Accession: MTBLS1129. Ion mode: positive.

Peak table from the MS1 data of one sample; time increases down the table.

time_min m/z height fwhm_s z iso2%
2.27 373.724 6.4e3 2 2 -
2.27 318.175 5.4e3 2 3 -
2.27 428.259 5.2e3 2 1 -
2.27 604.283 4.4e3 2 - -
2.28 255.942 1.2e4 7 - -
2.28 462.224 7.9e3 2 - -
2.28 383.560 4.5e3 2 3 -
2.29 560.774 1.0e4 2 - -
2.29 273.951 7.5e3 3 - -
2.29 446.260 7.2e3 7 1 -
2.29 500.922 6.2e3 2 3 -
2.29 386.834 3.9e3 2 3 -
2.29 340.683 1.1e4 3 2 -
2.29 636.293 9.5e3 2 2 -
2.29 647.286 8.0e3 2 2 -
2.29 582.756 4.2e3 2 2 -
2.30 239.149 1.6e4 2 - -
2.30 136.061 1.5e4 2 - -
2.30 236.999 4.8e3 11 - -
2.30 382.208 9.4e3 2 2 -
2.30 561.566 5.3e3 2 2 -
2.30 320.076 5.1e3 2 - -
2.31 375.187 1.0e4 3 - -
2.31 544.057 7.5e3 2 - -
2.31 399.233 6.2e3 2 - -
2.31 330.201 6.1e3 2 1 -
2.31 543.808 6.0e3 2 - -
2.31 571.062 5.7e3 2 2 -
2.31 571.307 5.4e3 2 - -
2.31 230.138 5.3e3 4 - -
2.31 561.813 5.2e3 2 - -
2.31 266.491 3.9e3 2 - -
2.31 569.321 2.1e4 2 - -
2.31 569.069 1.6e4 2 2 -
2.31 477.257 7.0e3 2 3 -
2.31 272.933 6.7e3 15 - -
2.31 239.966 6.1e3 29 - -
2.31 758.416 6.0e3 2 3 -
2.31 578.807 5.0e3 2 - -
2.31 569.819 4.9e3 2 - -
2.31 524.957 4.4e3 2 - -
2.32 551.561 8.6e3 2 2 -
2.32 551.307 7.4e3 2 2 -
2.32 393.972 5.9e3 2 - -
2.32 615.365 4.8e3 2 - -
2.32 734.738 4.1e3 1 3 -
2.32 463.244 3.9e3 2 - -
2.32 578.550 3.9e3 2 2 -
2.32 561.049 3.9e3 2 - -
2.32 334.139 4.9e3 2 - -
2.33 276.181 1.9e4 2 - -
2.33 346.220 1.4e4 2 - -
2.33 348.176 6.8e3 3 - -
2.33 243.184 3.0e4 2 - -
2.33 148.112 2.4e4 2 1 -
2.33 435.238 1.5e4 3 2 -
2.33 434.570 4.2e3 2 - -
2.34 159.091 3.4e4 2 - -
2.34 188.318 3.0e4 2 - -
2.34 117.057 2.7e4 2 - -
2.34 132.081 2.6e4 2 1 -
2.34 115.054 2.6e4 2 - -
2.34 289.049 2.1e4 2 1 -
2.34 227.078 1.7e4 2 - -
2.34 142.065 1.6e4 2 - -
2.34 130.064 1.5e4 2 1 -
2.34 306.039 8.9e3 2 - -
2.34 498.267 7.6e3 2 - -
2.34 373.001 6.6e3 2 - -
2.34 160.076 6.1e3 2 - -
2.34 389.206 4.3e3 3 - -
2.34 505.454 4.2e3 2 - -
2.34 341.011 4.0e3 2 - -
2.34 91.054 4.0e3 2 - -
2.34 244.165 3.9e3 2 - -
2.34 622.327 2.1e4 2 - -
2.34 622.073 1.5e4 2 2 -
2.34 498.064 1.2e4 2 - -
2.34 442.994 9.8e3 2 - -
2.34 497.862 9.4e3 2 - -
2.34 443.246 8.4e3 2 - -
2.34 622.827 7.3e3 2 - -
2.34 498.260 7.3e3 3 - -
2.34 631.817 5.0e3 2 2 -
2.34 505.651 4.7e3 2 - -
2.34 498.464 4.4e3 2 - -
2.35 590.315 1.3e4 3 3 -
2.36 590.063 6.3e3 2 - -
2.36 708.356 5.9e3 2 - -
2.36 708.106 4.5e3 2 2 -
2.36 588.303 4.1e3 2 2 -
2.36 471.050 3.9e3 2 - -
2.36 567.092 3.8e3 3 - -
2.37 405.601 6.0e3 2 - -
2.37 367.655 5.6e3 2 - -
2.37 378.639 5.5e3 2 - -
2.37 291.137 4.8e3 2 - -
2.37 410.228 4.3e3 2 2 -
2.38 543.316 1.8e4 2 1 6
2.38 441.331 1.1e4 2 1 -
